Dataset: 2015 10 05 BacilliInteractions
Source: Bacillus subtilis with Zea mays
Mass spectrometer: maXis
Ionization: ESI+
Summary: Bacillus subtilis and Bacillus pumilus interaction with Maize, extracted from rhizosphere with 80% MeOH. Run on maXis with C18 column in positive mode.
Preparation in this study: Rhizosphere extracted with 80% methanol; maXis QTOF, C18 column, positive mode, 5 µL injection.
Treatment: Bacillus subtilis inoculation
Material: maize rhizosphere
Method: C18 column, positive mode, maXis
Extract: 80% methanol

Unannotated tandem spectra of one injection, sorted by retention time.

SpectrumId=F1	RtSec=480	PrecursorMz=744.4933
       mz     Abund
===================
   89.062         5
  102.068         7
  124.082        17
  133.087        15
  134.090         6
  137.120         5
  144.077        24
  172.107         7
  173.099        22
  177.113        22
  188.100         6
  209.111        10
  210.113        10
  221.139        10
  231.142         8
  232.133         7
  233.174         6
  260.159         6
  323.197         6
  408.249         6
  496.326         7
  744.491       100

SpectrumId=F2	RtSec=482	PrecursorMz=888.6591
       mz     Abund
===================
   80.052         7
   99.081        28
  100.085         6
  115.075        13
  117.091        16
  133.085        10
  156.106         7
  157.123       100
  158.125        12
  175.136        13
  182.099         6
  215.163        31
  216.168        10
  231.011         6
  234.180         6
  273.207        11
  291.220         8
  576.313         6
  707.390         6
  739.197         7
  885.584         7
  888.650        29

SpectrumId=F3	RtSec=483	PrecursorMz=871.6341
       mz     Abund
===================
   89.076        16
   99.081        21
  115.074        64
  124.083        18
  133.088        26
  144.078        54
  146.093        13
  157.123       100
  158.123        35
  166.088        33
  175.095        12
  177.113        37
  188.103        19
  210.125        22
  215.166        34
  221.140        13
  232.132        19
  291.218        14
  437.231        14
  838.005        11
  855.499        15
  869.042        13

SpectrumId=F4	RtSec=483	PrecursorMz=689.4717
       mz     Abund
===================
   89.060        56
   90.064        18
  102.067        28
  115.073        16
  117.093        20
  124.081        44
  133.086        49
  146.096        20
  166.091        22
  177.113       100
  178.116        15
  188.104        32
  233.177        17
  235.158        22
  257.139        20
  293.193        14
  315.177        17
  333.183        14
  437.233        19
  496.331        14
  679.459        14
  686.437        29

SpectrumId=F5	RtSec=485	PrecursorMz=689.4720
       mz     Abund
===================
  102.069        18
  117.091        15
  124.080        31
  133.086        80
  134.088        21
  144.076        40
  146.094        18
  166.091        43
  168.107        16
  175.132        20
  177.113       100
  178.116        23
  188.103        27
  210.120        20
  221.139        22
  232.128        17
  235.158        27
  333.189        16
  437.234        14
  685.931        23
  686.439        20
  686.946        15

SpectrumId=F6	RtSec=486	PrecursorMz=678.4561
       mz     Abund
===================
   87.042         4
   89.059         7
  102.069         4
  117.091         4
  124.082         6
  133.087        17
  134.095         5
  144.078         7
  146.093         4
  164.095         4
  166.093         4
  177.112         5
  188.104         5
  191.129         5
  255.157         5
  351.253         4
  612.407         4
  674.755         4
  675.358         4
  675.440         4
  676.096         7
  678.451       100

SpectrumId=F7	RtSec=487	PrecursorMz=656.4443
       mz     Abund
===================
   87.065         3
   89.060         6
  102.068         7
  103.037         3
  117.091         3
  124.084         6
  133.086        10
  144.078        10
  146.096         4
  147.102         4
  157.107         3
  164.096         4
  166.089         6
  167.086         3
  177.112         4
  188.104         6
  190.114         3
  205.139         6
  210.120         4
  505.343         3
  641.392         3
  656.436       100

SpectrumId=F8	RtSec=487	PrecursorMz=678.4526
       mz     Abund
===================
  102.068         8
  103.074         8
  117.092         5
  124.082        11
  133.086        33
  134.089         7
  144.077        12
  146.095         8
  164.103         6
  166.092         8
  177.113        11
  190.118         6
  191.128         6
  349.189         6
  503.316         6
  674.763         5
  675.094        10
  675.435        17
  675.767         8
  675.975         5
  676.096         8
  678.453       100

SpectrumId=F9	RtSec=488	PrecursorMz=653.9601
       mz     Abund
===================
   89.060        27
  102.066        25
  115.073        22
  133.086       100
  144.077        43
  146.093        22
  147.103        63
  148.107        18
  155.099        19
  166.090        44
  172.097        15
  175.132        25
  177.113        61
  188.102        18
  205.141        45
  210.114        24
  221.139        57
  232.125        18
  233.175        19
  525.347        26
  651.403        16
  651.881        15

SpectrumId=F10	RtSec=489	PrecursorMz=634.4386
       mz     Abund
===================
  102.066        77
  103.075        98
  117.091        93
  124.083        92
  133.085       100
  134.090        43
  144.076        41
  146.095        47
  147.102        33
  153.099        31
  155.096        45
  168.108        62
  175.134        39
  177.107        44
  188.104        76
  219.162        45
  221.140        39
  227.101        32
  254.151        32
  318.158        38
  631.391        69
  631.738        46

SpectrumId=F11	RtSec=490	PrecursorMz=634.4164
       mz     Abund
===================
   89.059         7
  102.066        10
  103.076        10
  117.089         5
  133.084        13
  144.074         5
  146.089         4
  166.092         6
  168.105         7
  177.111         9
  188.100        12
  189.138         3
  221.137         4
  232.126         4
  254.100         4
  305.150         4
  445.278         3
  447.293         5
  631.062         8
  631.394         4
  631.730         4
  634.416       100

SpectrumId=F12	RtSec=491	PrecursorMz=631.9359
       mz     Abund
===================
  102.066        68
  103.074        98
  117.089        33
  124.080        34
  131.072        37
  133.084       100
  144.077        30
  146.092        55
  147.102        32
  155.094        32
  161.115        52
  166.087        87
  177.109        52
  178.114        35
  188.099        66
  207.792        27
  221.130        40
  233.177        41
  349.177        63
  437.237        35
  496.316        37
  505.324        29

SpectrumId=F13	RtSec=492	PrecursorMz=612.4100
       mz     Abund
===================
   89.060         2
  103.076         2
  108.084         2
  117.092         4
  124.078         4
  131.072         1
  133.087         5
  146.094         3
  166.087         1
  175.132         2
  176.138         1
  177.111         4
  188.102         2
  210.115         2
  221.137         1
  233.174         2
  252.160         1
  371.235         2
  389.244         2
  438.286         1
  487.319         2
  612.407       100

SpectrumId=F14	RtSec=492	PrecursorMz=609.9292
       mz     Abund
===================
   89.058        32
  102.067        50
  103.074        19
  115.075        16
  117.090       100
  118.095        23
  131.068        19
  133.084        43
  144.071        32
  155.099        19
  175.132        45
  177.112        19
  188.102        18
  190.118        21
  232.132        20
  233.174        29
  313.193        23
  389.245        26
  429.275        27
  447.292        29
  487.323        24
  525.352        16

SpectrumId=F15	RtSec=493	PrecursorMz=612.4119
       mz     Abund
===================
  102.067         2
  111.072         1
  117.091         4
  124.081         1
  133.086         5
  144.077         2
  155.097         2
  166.089         2
  175.133         3
  177.111         3
  188.106         1
  210.112         1
  233.176         2
  313.195         1
  331.208         1
  349.185         1
  371.241         2
  389.251         1
  429.280         1
  430.276         1
  563.378         2
  612.412       100

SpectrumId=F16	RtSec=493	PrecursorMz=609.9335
       mz     Abund
===================
   89.061        23
  102.066        27
  115.075        48
  117.091       100
  131.067        17
  133.086        43
  144.077        32
  146.095        20
  164.095        19
  175.132        52
  186.120        18
  188.106        22
  210.115        26
  233.172        34
  254.147        18
  255.156        17
  273.171        17
  291.213        19
  313.198        24
  371.239        25
  389.248        33
  545.359        43

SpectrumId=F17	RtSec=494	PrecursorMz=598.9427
       mz     Abund
===================
   97.066        13
  102.068        20
  115.073        20
  117.091       100
  124.084        14
  133.086        36
  144.080        17
  166.087        23
  168.106        17
  175.131        56
  177.111        33
  188.104        18
  195.097        16
  210.117        12
  233.175        41
  234.178        16
  255.157        20
  273.170        13
  331.208        25
  371.240        17
  389.249        42
  563.372        19

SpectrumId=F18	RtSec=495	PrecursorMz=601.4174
       mz     Abund
===================
   80.057        18
  102.067        16
  115.075        16
  117.091       100
  124.082        27
  133.086        81
  134.085        17
  144.076        25
  146.092        25
  166.091        30
  175.131        54
  177.111        44
  233.174        34
  255.154        31
  305.155        23
  313.197        40
  331.206        21
  371.235        24
  389.245        36
  447.283        18
  505.330        17
  563.371        19

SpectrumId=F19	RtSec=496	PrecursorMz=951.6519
       mz     Abund
===================
   89.060         1
  102.065         1
  124.079         1
  131.071         1
  144.073         1
  157.121         2
  158.126         1
  188.113         1
  197.097         1
  215.164         2
  216.171         1
  233.177         1
  268.122         1
  303.695         1
  309.230         1
  311.787         1
  349.250         1
  626.938         1
  864.503         1
  948.705         1
  949.591         1
  951.653       100

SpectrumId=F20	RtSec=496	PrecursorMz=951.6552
       mz     Abund
===================
   96.923         1
  108.091         1
  115.076         1
  122.066         1
  124.077         1
  144.073         1
  157.125         2
  158.126         2
  163.022         1
  177.113         1
  195.126         1
  215.165         1
  337.262         1
  358.162         1
  437.276         1
  622.021         1
  672.440         1
  675.687         1
  730.767         1
  944.253         1
  948.708         1
  951.657       100

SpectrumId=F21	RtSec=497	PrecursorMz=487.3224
       mz     Abund
===================
   80.948         3
   87.044         4
  101.060         3
  114.901         4
  133.101         4
  146.001         4
  157.124         6
  158.132         5
  172.098        23
  173.100         4
  193.129         3
  216.169         4
  238.059         3
  254.100         8
  359.016         4
  389.244         3
  421.216         3
  429.272         4
  466.297         6
  479.416         4
  484.806         4
  487.324       100

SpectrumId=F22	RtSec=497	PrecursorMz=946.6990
       mz     Abund
===================
   99.081        19
  115.075        15
  115.097         6
  117.091        25
  124.079         5
  146.099         5
  157.122       100
  158.126        15
  159.143         6
  175.137         8
  202.001         5
  215.164        34
  216.172        10
  233.177        11
  313.123         5
  323.088         7
  331.241         6
  334.879         6
  407.300         7
  410.854         5
  451.940         6
  946.701        46

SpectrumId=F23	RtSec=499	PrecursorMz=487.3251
       mz     Abund
===================
   91.055         3
   98.976         3
  145.037         4
  157.130         4
  168.142         3
  170.995         3
  172.098        24
  173.106         3
  203.112         3
  254.101        12
  263.211         3
  273.175         5
  310.159         3
  315.176         3
  363.364         3
  371.241         6
  384.168         3
  398.285         3
  409.995         3
  426.290         6
  481.493         4
  487.326       100

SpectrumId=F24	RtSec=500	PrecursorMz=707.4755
       mz     Abund
===================
   89.061         9
  101.074         3
  102.068         4
  117.089         4
  124.082         4
  133.087        26
  134.089         3
  144.077         5
  166.092         6
  168.110         3
  172.101         3
  177.113        10
  188.106         5
  191.127         9
  199.130         4
  210.116         7
  221.136         5
  232.126         5
  289.166         4
  429.275         3
  464.295         4
  707.473       100

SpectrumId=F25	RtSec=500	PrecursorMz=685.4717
       mz     Abund
===================
   89.061        82
  102.068        37
  109.074        25
  117.093        48
  124.082        43
  130.093        24
  131.088        21
  133.086       100
  144.077        44
  146.094        33
  147.100        70
  166.092        54
  168.109        37
  177.113        35
  188.104        41
  190.118        24
  205.144        32
  221.140        33
  233.176        22
  254.139        31
  362.194        21
  683.795        30

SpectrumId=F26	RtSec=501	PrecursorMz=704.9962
       mz     Abund
===================
   89.060        41
   99.083        12
  117.093        15
  124.083        27
  133.087       100
  134.089        26
  146.092        24
  166.091        23
  168.110        12
  172.096        16
  175.134        14
  177.116        23
  191.126        31
  194.119        13
  205.107        12
  210.121        20
  215.144        13
  223.145        13
  249.168        15
  271.149        13
  438.798        14
  679.464        14

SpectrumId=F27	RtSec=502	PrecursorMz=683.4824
       mz     Abund
===================
   87.048        35
   89.061        59
  102.067        53
  124.082        50
  133.088       100
  144.077        46
  146.099        50
  147.103        97
  166.089        73
  168.108        29
  177.112        45
  188.105        26
  190.120        28
  205.146        73
  233.174        51
  419.250        37
  447.293        30
  467.312        24
  679.451        25
  679.759        29
  680.118        29
  680.775        26

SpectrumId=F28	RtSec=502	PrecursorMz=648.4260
       mz     Abund
===================
   89.061        13
  102.068        21
  117.092         6
  124.082        15
  131.071        24
  133.085        22
  144.078        25
  146.093        20
  149.081         7
  166.090        22
  175.140        11
  177.114        14
  190.125         7
  197.112         7
  233.178         8
  284.176         6
  305.157         7
  487.322         8
  612.410        47
  612.915        41
  613.417        11
  648.425       100

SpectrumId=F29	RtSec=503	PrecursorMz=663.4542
       mz     Abund
===================
   80.054         9
   89.062        14
  109.074         8
  124.078         9
  133.086        33
  144.079        14
  146.095        10
  166.091        11
  175.134        10
  177.113        14
  188.103        13
  193.113         6
  210.115         8
  219.120         6
  221.139         7
  232.127        10
  243.150         8
  254.139         7
  255.158         7
  349.189         6
  583.385         8
  663.446       100

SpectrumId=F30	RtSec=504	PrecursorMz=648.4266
       mz     Abund
===================
   89.061        23
  102.069        15
  103.074        12
  111.076        11
  117.091        13
  124.080        28
  131.069        12
  133.087        37
  144.077        27
  146.095        17
  166.092        26
  177.111        33
  188.103        21
  190.120        12
  199.128        12
  210.119        17
  221.140        18
  232.128        12
  583.385        10
  612.412        43
  612.911        17
  648.425       100
